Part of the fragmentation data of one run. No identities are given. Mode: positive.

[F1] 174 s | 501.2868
<pre>
- 70.0660[13]
- 136.0802[29]
- 155.0806[27]
- 213.0899[38]
- 230.1162[100]
- 233.1348[15]
- 240.1718[15]
- 252.1355[18]
- 337.2249[43]
- 365.2121[13]
</pre>

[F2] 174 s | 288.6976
<pre>
- 70.0682[27]
- 86.0981[18]
- 110.0733[100]
- 116.0797[14]
- 161.1051[12]
- 178.1339[62]
- 206.1284[21]
- 223.1572[82]
- 224.1591[22]
- 251.1512[19]
</pre>

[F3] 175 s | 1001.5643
<pre>
- 155.0814[25]
- 230.1134[94]
- 233.1269[26]
- 261.1267[29]
- 337.2231[100]
- 365.2205[88]
- 366.2206[24]
- 594.3198[68]
- 595.3221[21]
- 772.3933[17]
</pre>

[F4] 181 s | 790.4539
<pre>
- 120.0837[13]
- 136.0777[14]
- 217.1344[12]
- 229.1585[57]
- 233.1341[18]
- 261.1245[21]
- 286.1760[17]
- 383.2300[100]
- 384.2353[16]
- 530.2975[16]
</pre>

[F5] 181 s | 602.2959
<pre>
- 183.1508[10]
- 217.1358[100]
- 218.1397[11]
- 243.0814[8]
- 244.0907[7]
- 245.1347[37]
- 312.1545[10]
- 340.1352[20]
- 341.1394[9]
- 360.1935[9]
</pre>

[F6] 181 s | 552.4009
<pre>
- 84.0478[11]
- 183.1506[20]
- 211.1455[40]
- 212.1475[18]
- 229.1555[100]
- 230.1204[31]
- 306.2273[14]
- 324.2242[13]
- 330.1514[13]
- 337.2240[14]
</pre>

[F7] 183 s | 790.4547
<pre>
- 155.0813[15]
- 217.1352[14]
- 229.1558[66]
- 233.1313[26]
- 245.1319[12]
- 261.1234[20]
- 286.1764[42]
- 383.2300[100]
- 384.2296[25]
- 408.1949[14]
</pre>

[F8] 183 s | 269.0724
<pre>
- 107.0908[11]
- 120.0592[11]
- 152.0512[14]
- 179.0636[100]
- 180.0676[22]
- 184.0775[22]
- 185.0796[12]
- 194.0414[12]
- 223.0504[14]
- 251.0488[79]
</pre>

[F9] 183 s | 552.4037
<pre>
- 70.0693[6]
- 98.0621[5]
- 126.0545[7]
- 183.1549[28]
- 184.1435[7]
- 211.1461[59]
- 229.1584[100]
- 324.2292[14]
- 342.2423[9]
- 439.2922[5]
</pre>

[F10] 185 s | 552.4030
<pre>
- 70.0673[8]
- 86.0967[4]
- 183.1509[37]
- 211.1460[45]
- 212.1517[13]
- 226.1248[4]
- 229.1567[100]
- 230.1602[10]
- 306.2252[6]
- 324.2303[12]
</pre>

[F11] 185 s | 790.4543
<pre>
- 136.0786[11]
- 229.1570[88]
- 230.1618[20]
- 233.1280[14]
- 261.1233[20]
- 286.1805[40]
- 383.2307[100]
- 384.2352[37]
- 408.1914[17]
- 530.2953[29]
</pre>

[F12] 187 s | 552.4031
<pre>
- 86.0993[5]
- 126.0545[5]
- 183.1516[50]
- 184.1565[7]
- 211.1458[64]
- 212.1468[6]
- 229.1570[100]
- 230.1577[24]
- 324.2316[13]
- 342.2464[6]
</pre>

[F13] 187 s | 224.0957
<pre>
- 152.0544[19]
- 170.0634[3]
- 171.0563[5]
- 179.0617[100]
- 180.0638[22]
- 181.0774[10]
- 197.0746[8]
- 198.0753[4]
- 207.0567[59]
- 208.0595[8]
</pre>

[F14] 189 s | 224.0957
<pre>
- 152.0511[5]
- 153.0456[7]
- 170.0633[5]
- 179.0612[100]
- 180.0657[13]
- 181.0778[5]
- 197.0738[10]
- 207.0580[28]
- 208.0610[6]
- 209.0654[2]
</pre>

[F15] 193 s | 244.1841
<pre>
- 134.9432[23]
- 144.0431[21]
- 146.0620[26]
- 159.0675[100]
- 160.0799[21]
- 172.0723[77]
- 184.0747[42]
- 185.0819[23]
- 229.1499[21]
- 242.1621[30]
</pre>

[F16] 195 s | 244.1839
<pre>
- 144.0588[14]
- 159.0707[100]
- 160.0715[14]
- 172.0782[57]
- 174.0823[15]
- 185.0875[16]
- 186.0983[16]
- 212.1123[18]
- 215.0838[16]
- 226.0350[20]
</pre>

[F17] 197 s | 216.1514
<pre>
- 120.0493[5]
- 130.0648[4]
- 155.0711[3]
- 158.0686[4]
- 159.0703[100]
- 160.0738[21]
- 172.0765[15]
- 173.0835[6]
- 186.0983[5]
- 214.1594[3]
</pre>

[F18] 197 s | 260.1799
<pre>
- 146.0617[22]
- 162.0636[25]
- 172.0782[19]
- 173.0746[12]
- 174.0609[15]
- 175.0619[100]
- 184.1211[14]
- 186.0843[22]
- 188.0727[16]
- 258.1833[25]
</pre>

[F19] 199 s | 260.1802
<pre>
- 147.0692[21]
- 159.0718[24]
- 162.0531[30]
- 172.0659[23]
- 175.0665[100]
- 176.0675[37]
- 186.0868[39]
- 188.0771[23]
- 242.1551[23]
- 258.1731[24]
</pre>

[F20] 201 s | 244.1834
<pre>
- 130.0647[10]
- 146.0701[8]
- 159.0704[100]
- 160.0714[16]
- 170.0608[13]
- 172.0842[10]
- 173.0856[10]
- 186.0875[10]
- 198.0754[9]
- 242.1527[14]
</pre>

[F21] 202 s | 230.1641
<pre>
- 110.0728[16]
- 130.0685[17]
- 159.0722[100]
- 172.0782[58]
- 173.0819[14]
- 175.0628[13]
- 184.0749[38]
- 185.0792[21]
- 213.1159[17]
- 228.1409[24]
</pre>

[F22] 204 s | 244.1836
<pre>
- 130.0719[22]
- 131.0697[10]
- 159.0700[100]
- 160.0686[17]
- 161.0891[14]
- 172.0760[67]
- 184.0764[63]
- 186.0982[12]
- 212.1121[14]
- 242.1534[43]
</pre>

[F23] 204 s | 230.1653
<pre>
- 130.0660[14]
- 159.0690[100]
- 160.0720[22]
- 172.0748[22]
- 184.0788[24]
- 185.0781[7]
- 186.0960[8]
- 198.0942[12]
- 199.0983[21]
- 228.1407[57]
</pre>

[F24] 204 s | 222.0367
<pre>
- 122.0156[3]
- 152.0493[3]
- 170.0645[5]
- 178.9598[3]
- 179.0621[100]
- 180.0659[4]
- 197.0745[8]
- 207.0562[52]
- 207.1473[3]
- 210.0101[4]
</pre>

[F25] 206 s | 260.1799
<pre>
- 146.0581[14]
- 147.0676[28]
- 159.0722[47]
- 161.0727[9]
- 175.0640[100]
- 176.0668[14]
- 185.8198[8]
- 186.0775[12]
- 188.0712[28]
- 258.1724[9]
</pre>

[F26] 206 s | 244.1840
<pre>
- 120.0801[11]
- 158.0615[27]
- 159.0703[100]
- 160.0760[20]
- 172.0759[49]
- 176.0723[17]
- 184.0775[16]
- 185.0820[32]
- 188.0682[14]
- 198.0841[13]
</pre>

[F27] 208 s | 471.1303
<pre>
- 127.8497[4]
- 190.0312[3]
- 211.0920[3]
- 244.1691[10]
- 247.0493[100]
- 248.0535[14]
- 249.1349[4]
- 253.0537[3]
- 273.0600[4]
- 452.1677[3]
</pre>

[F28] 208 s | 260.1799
<pre>
- 117.0680[8]
- 147.0669[19]
- 160.0671[11]
- 162.0611[8]
- 172.0787[22]
- 173.1078[8]
- 175.0660[100]
- 176.0706[16]
- 177.0802[9]
- 188.0751[13]
</pre>

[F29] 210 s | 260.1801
<pre>
- 146.0576[16]
- 148.0718[11]
- 159.0720[19]
- 162.0633[19]
- 172.0723[14]
- 175.0625[100]
- 176.0652[15]
- 177.0633[12]
- 188.0739[17]
- 258.1855[14]
</pre>

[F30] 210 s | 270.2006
<pre>
- 86.0993[25]
- 129.0706[24]
- 144.0433[25]
- 159.0742[100]
- 160.0793[38]
- 184.0795[34]
- 185.0911[36]
- 196.0798[21]
- 199.0991[22]
- 200.1077[24]
</pre>

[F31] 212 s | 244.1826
<pre>
- 144.0432[12]
- 146.0544[8]
- 154.0738[9]
- 159.0694[100]
- 160.0721[29]
- 171.0676[9]
- 172.0790[65]
- 184.0724[35]
- 185.0957[10]
- 242.1564[36]
</pre>

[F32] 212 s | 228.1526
<pre>
- 148.0795[7]
- 154.0457[7]
- 159.0689[23]
- 168.0840[10]
- 172.0809[22]
- 184.0788[100]
- 185.0835[74]
- 186.0902[19]
- 198.0879[7]
- 199.1051[13]
</pre>

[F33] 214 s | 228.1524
<pre>
- 154.0566[3]
- 159.0705[21]
- 168.0835[6]
- 172.0769[9]
- 180.0672[4]
- 184.0782[100]
- 185.0861[28]
- 186.0972[6]
- 187.0964[6]
- 226.1593[4]
</pre>

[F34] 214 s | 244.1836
<pre>
- 130.0718[10]
- 147.0807[8]
- 159.0698[100]
- 160.0740[22]
- 172.0766[17]
- 184.0775[41]
- 185.0891[16]
- 186.0545[12]
- 212.1119[7]
- 242.1555[28]
</pre>

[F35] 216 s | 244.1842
<pre>
- 158.0611[6]
- 159.0708[100]
- 160.0732[19]
- 172.0792[49]
- 173.0820[16]
- 184.0829[18]
- 185.0790[7]
- 186.0981[12]
- 198.0956[10]
- 242.1519[18]
</pre>

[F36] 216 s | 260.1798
<pre>
- 146.0611[14]
- 147.0704[17]
- 159.0694[17]
- 162.0557[9]
- 175.0676[100]
- 176.0693[15]
- 186.0625[16]
- 188.0736[11]
- 216.8446[6]
- 258.1821[9]
</pre>

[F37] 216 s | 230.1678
<pre>
- 158.0617[12]
- 159.0713[100]
- 169.0896[8]
- 172.0781[18]
- 173.0829[6]
- 184.0756[26]
- 185.1012[8]
- 186.0903[11]
- 188.0684[5]
- 228.1501[7]
</pre>

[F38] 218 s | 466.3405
<pre>
- 158.0832[19]
- 209.1327[37]
- 213.1648[36]
- 227.1493[34]
- 243.1751[18]
- 295.2443[21]
- 319.2507[29]
- 320.2523[23]
- 337.2533[58]
- 412.2868[100]
</pre>

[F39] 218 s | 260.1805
<pre>
- 147.0687[9]
- 148.0742[8]
- 159.0695[43]
- 160.0749[9]
- 173.0795[10]
- 175.0639[100]
- 176.0710[20]
- 186.0848[11]
- 188.0756[19]
- 258.1759[9]
</pre>

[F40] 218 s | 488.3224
<pre>
- 170.1104[57]
- 184.0603[52]
- 214.0845[74]
- 242.1493[98]
- 244.1703[100]
- 263.1602[57]
- 315.0406[76]
- 341.1978[60]
- 470.2830[86]
- 471.2173[55]
</pre>

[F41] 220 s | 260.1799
<pre>
- 146.0584[20]
- 147.0736[19]
- 158.0638[8]
- 159.0684[33]
- 160.0785[10]
- 175.0629[100]
- 176.0666[16]
- 186.0868[21]
- 188.0742[23]
- 258.1862[31]
</pre>

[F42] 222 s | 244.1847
<pre>
- 159.0706[100]
- 160.0742[15]
- 172.0759[25]
- 173.0851[13]
- 174.0593[4]
- 184.0746[11]
- 185.0831[7]
- 186.0878[9]
- 187.0922[3]
- 242.1577[14]
</pre>

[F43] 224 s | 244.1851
<pre>
- 120.0467[5]
- 158.0632[8]
- 159.0695[100]
- 160.0721[15]
- 168.0834[6]
- 172.0762[53]
- 184.0765[11]
- 185.0869[7]
- 186.0917[8]
- 242.1523[11]
</pre>

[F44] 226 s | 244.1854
<pre>
- 130.0654[5]
- 158.0632[3]
- 159.0706[100]
- 160.0728[14]
- 172.0776[32]
- 173.0867[4]
- 184.0791[11]
- 185.0837[5]
- 186.0833[3]
- 242.1560[10]
</pre>

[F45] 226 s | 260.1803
<pre>
- 130.0718[16]
- 146.0647[22]
- 158.0605[12]
- 159.0706[79]
- 160.0712[23]
- 162.0580[12]
- 172.0833[10]
- 175.0646[100]
- 188.0748[15]
- 258.1804[18]
</pre>

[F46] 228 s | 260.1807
<pre>
- 146.0623[10]
- 158.0630[10]
- 159.0688[43]
- 162.0577[18]
- 172.0799[24]
- 175.0647[100]
- 176.0656[17]
- 186.0866[30]
- 188.0718[27]
- 258.1831[13]
</pre>

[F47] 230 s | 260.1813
<pre>
- 146.0607[23]
- 158.0619[35]
- 159.0690[91]
- 160.0735[21]
- 162.0558[18]
- 172.0801[16]
- 175.0646[100]
- 176.0656[18]
- 186.0921[32]
- 188.0730[18]
</pre>

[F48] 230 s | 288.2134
<pre>
- 158.0628[5]
- 159.0700[54]
- 160.0776[11]
- 172.0769[21]
- 175.0702[5]
- 184.0852[6]
- 186.0928[5]
- 198.0948[6]
- 270.1872[100]
- 271.1906[31]
</pre>

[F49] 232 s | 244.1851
<pre>
- 130.0657[4]
- 146.0653[4]
- 159.0696[100]
- 160.0740[20]
- 172.0788[46]
- 173.0806[16]
- 175.0647[5]
- 184.0797[19]
- 185.0838[13]
- 242.1564[9]
</pre>

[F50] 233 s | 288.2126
<pre>
- 159.0702[37]
- 160.0796[23]
- 172.0751[11]
- 184.0792[22]
- 185.0824[10]
- 198.0934[12]
- 233.1527[9]
- 247.1374[9]
- 270.1872[100]
- 286.1881[23]
</pre>

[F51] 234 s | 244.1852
<pre>
- 131.0696[4]
- 159.0707[100]
- 160.0745[17]
- 168.0828[4]
- 172.0780[40]
- 173.0855[10]
- 184.0754[38]
- 185.0841[19]
- 186.0864[8]
- 242.1566[34]
</pre>

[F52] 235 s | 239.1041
<pre>
- 159.0717[28]
- 165.9793[8]
- 172.0780[19]
- 182.0940[9]
- 183.1190[11]
- 184.0767[100]
- 185.0839[33]
- 186.0893[12]
- 192.1459[10]
- 198.0904[14]
</pre>

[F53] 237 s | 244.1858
<pre>
- 130.0675[3]
- 158.0611[3]
- 159.0705[100]
- 160.0731[15]
- 172.0773[38]
- 173.0839[8]
- 184.0770[14]
- 185.0847[5]
- 186.0863[2]
- 242.1549[7]
</pre>

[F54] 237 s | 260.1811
<pre>
- 146.0624[16]
- 147.0685[20]
- 158.0640[6]
- 159.0685[28]
- 162.0593[9]
- 172.0767[15]
- 175.0654[100]
- 176.0684[12]
- 188.0725[19]
- 258.1820[10]
</pre>

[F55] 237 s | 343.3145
<pre>
- 149.0584[4]
- 173.0827[5]
- 183.1728[12]
- 190.0224[6]
- 212.1954[5]
- 222.0753[5]
- 225.0582[5]
- 240.2367[100]
- 241.2386[10]
- 242.2388[9]
</pre>

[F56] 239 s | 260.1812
<pre>
- 130.0641[6]
- 146.0609[13]
- 147.0702[15]
- 159.0702[30]
- 172.0790[11]
- 175.0647[100]
- 176.0678[15]
- 186.0900[12]
- 188.0722[18]
- 258.1852[12]
</pre>

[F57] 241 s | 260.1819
<pre>
- 146.0637[14]
- 147.0691[16]
- 158.0626[11]
- 159.0706[59]
- 160.0742[11]
- 162.0582[13]
- 172.0776[20]
- 175.0658[100]
- 186.0930[24]
- 188.0728[14]
</pre>

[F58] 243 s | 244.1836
<pre>
- 92.0661[11]
- 159.0718[100]
- 160.0751[21]
- 161.0488[10]
- 171.0014[13]
- 172.0766[49]
- 173.1083[15]
- 184.0693[12]
- 186.0619[14]
- 190.1284[12]
</pre>

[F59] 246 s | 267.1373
<pre>
- 159.0728[42]
- 160.0750[17]
- 172.0693[12]
- 184.0759[100]
- 185.0874[69]
- 188.0772[10]
- 198.0901[18]
- 199.0993[17]
- 200.1078[11]
- 210.1072[21]
</pre>

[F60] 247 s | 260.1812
<pre>
- 146.0620[9]
- 147.0705[18]
- 159.0712[8]
- 172.0777[5]
- 175.0645[100]
- 176.0686[16]
- 186.0596[5]
- 188.0727[12]
- 189.0784[5]
- 258.1806[13]
</pre>

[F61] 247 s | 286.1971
<pre>
- 110.0726[45]
- 120.0451[38]
- 132.0565[38]
- 144.0432[38]
- 159.0703[52]
- 172.0719[54]
- 175.0686[44]
- 186.0540[100]
- 188.0769[46]
- 198.0841[42]
</pre>

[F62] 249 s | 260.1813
<pre>
- 146.0612[14]
- 147.0692[15]
- 159.0696[5]
- 172.0778[5]
- 175.0643[100]
- 176.0683[11]
- 186.0560[7]
- 188.0726[17]
- 189.0780[5]
- 258.1827[15]
</pre>

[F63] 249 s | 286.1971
<pre>
- 130.0690[34]
- 146.0619[39]
- 146.1467[32]
- 159.0713[100]
- 173.0825[37]
- 175.0637[83]
- 186.0519[65]
- 188.0714[37]
- 198.0975[37]
- 284.2018[41]
</pre>

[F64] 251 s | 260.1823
<pre>
- 130.0664[2]
- 133.0538[2]
- 146.0618[14]
- 147.0702[19]
- 174.0573[2]
- 175.0660[100]
- 176.0687[9]
- 188.0730[14]
- 189.0794[3]
- 258.1859[6]
</pre>

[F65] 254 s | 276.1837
<pre>
- 142.0692[6]
- 146.0678[7]
- 147.0709[10]
- 159.0701[11]
- 160.0713[14]
- 175.0645[37]
- 176.0705[14]
- 188.0733[14]
- 202.0876[7]
- 274.1859[100]
</pre>

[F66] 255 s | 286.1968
<pre>
- 146.0621[31]
- 158.0615[32]
- 159.0696[69]
- 172.0762[85]
- 173.0848[43]
- 175.0620[63]
- 184.0748[36]
- 186.0695[49]
- 198.0914[100]
- 284.2044[81]
</pre>

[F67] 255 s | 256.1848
<pre>
- 130.0645[9]
- 146.0591[16]
- 159.0692[100]
- 160.0761[9]
- 172.0787[50]
- 173.0860[15]
- 175.0633[23]
- 184.0761[41]
- 185.0858[20]
- 186.0609[59]
</pre>

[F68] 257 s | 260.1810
<pre>
- 146.0603[20]
- 147.0684[19]
- 159.0687[13]
- 172.0774[10]
- 175.0647[100]
- 176.0686[20]
- 186.0566[30]
- 188.0720[19]
- 189.0761[7]
- 258.1798[23]
</pre>

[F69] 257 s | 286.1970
<pre>
- 158.0609[42]
- 159.0714[100]
- 172.0811[41]
- 175.0642[81]
- 176.0738[32]
- 183.0696[51]
- 184.0743[57]
- 188.0732[44]
- 198.0928[85]
- 284.2047[43]
</pre>

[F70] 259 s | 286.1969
<pre>
- 158.0624[44]
- 159.0673[100]
- 162.0537[33]
- 175.0627[60]
- 184.0801[54]
- 186.0830[45]
- 188.0729[55]
- 198.0941[49]
- 212.1114[27]
- 284.2045[56]
</pre>

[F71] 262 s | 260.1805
<pre>
- 146.0592[16]
- 147.0690[21]
- 174.0551[14]
- 175.0641[100]
- 176.0672[15]
- 186.0570[87]
- 187.0567[15]
- 188.0710[17]
- 202.0925[7]
- 258.1522[51]
</pre>

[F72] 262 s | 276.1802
<pre>
- 147.0718[6]
- 159.0712[7]
- 160.0746[10]
- 161.0830[7]
- 173.0802[10]
- 174.0846[8]
- 175.0658[44]
- 188.0751[21]
- 273.2073[52]
- 274.1869[100]
</pre>

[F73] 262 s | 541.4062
<pre>
- 161.0891[2]
- 184.0778[5]
- 186.0896[2]
- 203.8490[2]
- 270.1865[100]
- 271.1873[18]
- 272.2022[77]
- 273.2021[9]
- 351.1477[2]
- 424.4822[2]
</pre>

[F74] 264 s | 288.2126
<pre>
- 159.0703[100]
- 162.0600[26]
- 172.0759[31]
- 175.0645[41]
- 184.0740[17]
- 188.0762[22]
- 189.0843[22]
- 198.0912[50]
- 270.1915[18]
- 286.1807[93]
</pre>

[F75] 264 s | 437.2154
<pre>
- 201.1006[38]
- 221.0316[34]
- 259.9747[34]
- 288.9937[100]
- 301.0023[39]
- 304.2289[39]
- 366.0526[34]
- 405.4482[45]
</pre>

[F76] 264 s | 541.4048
<pre>
- 185.0820[4]
- 191.0518[2]
- 269.2330[3]
- 270.1876[100]
- 271.1870[14]
- 272.2032[72]
- 273.2067[10]
- 274.2131[3]
- 422.9332[2]
- 423.4970[3]
</pre>

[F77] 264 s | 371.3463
<pre>
- 102.0914[11]
- 219.1782[12]
- 241.0723[11]
- 256.0331[12]
- 260.1803[11]
- 264.9207[11]
- 268.2634[100]
- 270.1812[14]
- 277.1870[11]
- 369.0953[15]
</pre>

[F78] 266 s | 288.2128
<pre>
- 146.0578[12]
- 158.0607[18]
- 159.0695[75]
- 162.0557[34]
- 172.0800[33]
- 175.0664[56]
- 184.0765[32]
- 186.0830[18]
- 198.0909[49]
- 286.1815[100]
</pre>

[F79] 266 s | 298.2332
<pre>
- 159.0721[100]
- 160.0737[32]
- 172.0772[99]
- 173.0818[57]
- 184.0820[28]
- 186.0892[36]
- 199.0916[23]
- 210.0895[31]
- 212.0933[22]
- 296.1990[60]
</pre>

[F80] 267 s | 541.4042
<pre>
- 172.0695[2]
- 185.0907[5]
- 258.1589[2]
- 270.1859[100]
- 271.1906[19]
- 272.2031[57]
- 273.2060[9]
- 274.2132[2]
- 315.1989[2]
- 339.2343[2]
</pre>

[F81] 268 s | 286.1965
<pre>
- 158.0625[48]
- 159.0687[100]
- 162.0555[36]
- 172.0796[34]
- 175.0638[42]
- 176.0725[30]
- 184.0762[82]
- 186.0628[42]
- 198.0903[41]
- 284.2027[51]
</pre>

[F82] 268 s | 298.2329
<pre>
- 159.0702[100]
- 160.0724[21]
- 172.0766[81]
- 173.0801[36]
- 184.0743[23]
- 198.0955[18]
- 199.0990[16]
- 212.1118[20]
- 226.1113[16]
- 296.2008[42]
</pre>

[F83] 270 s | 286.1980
<pre>
- 146.0622[30]
- 159.0687[97]
- 162.0612[30]
- 172.0766[60]
- 175.0655[75]
- 183.0714[27]
- 184.0778[52]
- 198.0915[49]
- 199.0996[29]
- 284.2044[100]
</pre>

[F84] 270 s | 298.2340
<pre>
- 159.0691[87]
- 160.0784[22]
- 172.0785[100]
- 173.0845[33]
- 174.0607[15]
- 183.0673[24]
- 186.0914[14]
- 198.0927[16]
- 210.0990[15]
- 296.2050[37]
</pre>

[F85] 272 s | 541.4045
<pre>
- 185.0855[3]
- 270.1885[100]
- 271.1891[12]
- 272.2034[77]
- 273.2055[9]
- 274.2110[2]
</pre>

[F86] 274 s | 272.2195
<pre>
- 130.0661[3]
- 159.0709[100]
- 160.0741[13]
- 168.0825[4]
- 172.0782[59]
- 173.0827[12]
- 184.0774[32]
- 185.0835[16]
- 186.0912[7]
- 270.1871[39]
</pre>

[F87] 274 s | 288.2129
<pre>
- 147.0678[15]
- 158.0604[18]
- 159.0689[100]
- 160.0747[19]
- 162.0572[26]
- 172.0772[56]
- 175.0647[97]
- 186.0859[36]
- 270.1849[21]
- 286.1813[66]
</pre>

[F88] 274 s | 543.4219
<pre>
- 194.1830[1]
- 270.1860[33]
- 271.1908[4]
- 272.2025[100]
- 273.2065[12]
- 274.2049[1]
- 344.2415[1]
- 451.9910[1]
</pre>

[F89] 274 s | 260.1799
<pre>
- 104.0520[11]
- 146.0606[9]
- 147.0662[28]
- 175.0652[100]
- 176.0691[14]
- 186.0552[20]
- 187.0607[12]
- 188.0734[14]
- 189.0899[11]
- 258.1531[19]
</pre>

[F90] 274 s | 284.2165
<pre>
- 146.0605[16]
- 159.0688[36]
- 160.0724[17]
- 172.0797[31]
- 175.0678[30]
- 184.0753[40]
- 185.0821[30]
- 186.0565[100]
- 188.0707[33]
- 199.0988[18]
</pre>

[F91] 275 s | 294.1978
<pre>
- 131.0694[27]
- 158.0694[23]
- 159.0678[70]
- 168.0795[27]
- 172.0770[88]
- 183.0672[23]
- 184.0758[100]
- 185.0859[23]
- 198.0928[30]
- 210.0966[93]
</pre>

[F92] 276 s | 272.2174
<pre>
- 159.0700[100]
- 160.0756[12]
- 168.0810[9]
- 172.0772[80]
- 173.0847[14]
- 175.0626[14]
- 184.0782[42]
- 185.0853[24]
- 186.0843[12]
- 270.1874[71]
</pre>

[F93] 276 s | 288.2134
<pre>
- 146.0645[12]
- 159.0694[100]
- 162.0576[25]
- 172.0775[36]
- 175.0653[83]
- 176.0711[14]
- 186.0864[31]
- 188.0739[17]
- 202.0858[13]
- 286.1919[43]
</pre>

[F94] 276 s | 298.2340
<pre>
- 158.0621[9]
- 159.0695[59]
- 160.0774[14]
- 172.0767[100]
- 173.0822[10]
- 184.0770[9]
- 185.0862[7]
- 196.0706[8]
- 198.0925[14]
- 296.2025[41]
</pre>

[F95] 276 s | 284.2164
<pre>
- 146.0601[30]
- 158.0617[22]
- 159.0709[90]
- 172.0792[29]
- 175.0661[97]
- 176.0742[22]
- 184.0759[90]
- 185.0871[32]
- 186.0597[100]
- 202.0924[26]
</pre>

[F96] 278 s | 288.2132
<pre>
- 146.0612[18]
- 147.0699[12]
- 159.0704[100]
- 162.0568[24]
- 172.0779[32]
- 174.0562[12]
- 175.0645[88]
- 176.0690[19]
- 188.0708[37]
- 286.1875[56]
</pre>

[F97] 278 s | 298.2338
<pre>
- 159.0697[62]
- 160.0759[16]
- 172.0774[100]
- 173.0858[21]
- 184.0762[9]
- 185.0844[6]
- 186.0912[8]
- 198.0920[12]
- 210.0915[11]
- 296.2048[32]
</pre>

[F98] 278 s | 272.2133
<pre>
- 146.0620[23]
- 159.0711[92]
- 160.0727[17]
- 172.0775[42]
- 175.0630[31]
- 184.0768[100]
- 185.0823[62]
- 186.0752[18]
- 188.0677[17]
- 270.1888[97]
</pre>

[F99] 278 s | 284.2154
<pre>
- 146.0634[28]
- 147.0715[17]
- 159.0666[45]
- 172.0774[37]
- 174.0555[35]
- 175.0634[71]
- 184.0764[33]
- 185.0831[30]
- 186.0575[100]
- 188.0726[19]
</pre>

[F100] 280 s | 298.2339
<pre>
- 159.0695[81]
- 160.0748[18]
- 172.0777[100]
- 173.0829[29]
- 184.0747[15]
- 185.0833[10]
- 186.0937[8]
- 198.0963[11]
- 210.0938[14]
- 296.2024[55]
</pre>

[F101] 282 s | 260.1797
<pre>
- 146.0567[17]
- 147.0730[40]
- 161.0485[15]
- 175.0641[100]
- 186.0594[30]
- 187.0824[11]
- 188.0724[29]
- 189.0709[13]
- 201.0736[18]
- 258.1463[21]
</pre>

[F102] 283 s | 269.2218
<pre>
- 159.0681[100]
- 168.0798[44]
- 172.0795[64]
- 174.0569[31]
- 184.0765[93]
- 185.0831[82]
- 186.0893[76]
- 198.0931[70]
- 214.0817[36]
- 239.0776[25]
</pre>

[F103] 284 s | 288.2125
<pre>
- 146.0619[19]
- 147.0697[13]
- 159.0679[16]
- 175.0658[96]
- 176.0703[12]
- 186.0576[78]
- 187.0594[13]
- 188.0720[39]
- 189.0828[13]
- 286.1884[100]
</pre>

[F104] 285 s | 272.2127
<pre>
- 146.0572[21]
- 159.0713[74]
- 160.0765[19]
- 175.0605[17]
- 184.0847[40]
- 185.0815[49]
- 186.0595[40]
- 202.0909[18]
- 270.1876[100]
- 270.3159[18]
</pre>

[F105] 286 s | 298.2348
<pre>
- 158.0627[6]
- 159.0707[91]
- 160.0740[12]
- 172.0782[100]
- 173.0836[21]
- 184.0789[9]
- 186.0938[6]
- 198.0921[11]
- 210.0944[7]
- 296.2048[13]
</pre>

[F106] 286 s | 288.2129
<pre>
- 146.0610[19]
- 147.0685[11]
- 159.0689[12]
- 175.0651[100]
- 176.0709[10]
- 186.0586[49]
- 188.0735[27]
- 189.0776[8]
- 202.0877[12]
- 286.1906[77]
</pre>

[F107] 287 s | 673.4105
<pre>
- 211.1336[24]
- 315.1057[76]
- 333.1188[21]
- 381.2602[100]
- 382.2732[13]
- 485.5767[10]
- 503.2465[27]
- 504.2494[20]
- 527.3212[54]
- 528.3166[22]
</pre>

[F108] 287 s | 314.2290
<pre>
- 159.0709[100]
- 160.0727[17]
- 172.0771[46]
- 175.0630[34]
- 186.0921[16]
- 188.0794[19]
- 198.1054[37]
- 199.1012[25]
- 245.1163[33]
- 312.2365[25]
</pre>

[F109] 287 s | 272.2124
<pre>
- 158.1900[20]
- 159.0742[19]
- 168.0800[17]
- 172.0802[33]
- 175.0619[58]
- 176.0626[26]
- 184.0803[100]
- 185.0909[18]
- 247.1072[24]
- 270.1883[45]
</pre>

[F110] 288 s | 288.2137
<pre>
- 146.0610[19]
- 147.0697[13]
- 159.0680[5]
- 175.0652[100]
- 176.0692[12]
- 186.0569[38]
- 188.0722[35]
- 189.0770[8]
- 202.0900[8]
- 286.1870[44]
</pre>

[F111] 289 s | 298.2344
<pre>
- 158.0615[13]
- 159.0717[81]
- 172.0775[100]
- 173.0827[21]
- 183.0718[12]
- 184.0762[21]
- 198.0924[18]
- 210.0946[37]
- 224.1082[12]
- 296.2033[77]
</pre>

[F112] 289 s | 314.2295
<pre>
- 159.0680[100]
- 172.0755[65]
- 173.0844[22]
- 174.0588[29]
- 175.0640[43]
- 183.0643[13]
- 184.0851[23]
- 189.0806[13]
- 198.0970[23]
- 312.2387[34]
</pre>

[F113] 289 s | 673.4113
<pre>
- 129.0615[24]
- 315.1073[79]
- 316.1092[40]
- 333.1206[28]
- 381.2611[100]
- 382.2680[58]
- 503.2596[32]
- 504.2536[23]
- 527.3223[78]
- 528.3242[19]
</pre>

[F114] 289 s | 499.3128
<pre>
- 107.0870[14]
- 183.0978[80]
- 187.0593[15]
- 188.0596[18]
- 211.1326[59]
- 230.1355[15]
- 263.0363[15]
- 329.1528[80]
- 353.2347[100]
- 357.1829[34]
</pre>

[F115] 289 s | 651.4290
<pre>
- 135.1190[21]
- 153.0546[13]
- 153.1278[96]
- 154.1341[18]
- 171.1395[100]
- 172.1438[17]
- 213.0765[11]
- 239.0991[12]
- 257.1111[10]
- 293.1238[15]
</pre>

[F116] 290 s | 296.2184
<pre>
- 158.0621[26]
- 159.0707[98]
- 172.0780[96]
- 183.0696[58]
- 184.0775[100]
- 186.0895[24]
- 196.0768[57]
- 198.0943[46]
- 210.0955[89]
- 211.0982[30]
</pre>

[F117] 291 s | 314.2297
<pre>
- 146.0603[31]
- 158.0621[23]
- 159.0710[100]
- 160.0708[53]
- 172.0769[27]
- 175.0650[59]
- 186.0942[32]
- 188.0700[24]
- 216.1107[24]
- 312.2365[61]
</pre>

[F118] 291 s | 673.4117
<pre>
- 187.0586[13]
- 315.1076[73]
- 333.1194[15]
- 357.1891[20]
- 381.2592[100]
- 382.2701[23]
- 383.2635[14]
- 503.2494[47]
- 527.3178[28]
- 528.3317[24]
</pre>

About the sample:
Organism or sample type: Pseudomonas aeruginosa
MS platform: microTOF LC
Sample: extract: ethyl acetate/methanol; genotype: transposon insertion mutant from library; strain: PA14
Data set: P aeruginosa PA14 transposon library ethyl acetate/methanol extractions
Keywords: proteomics
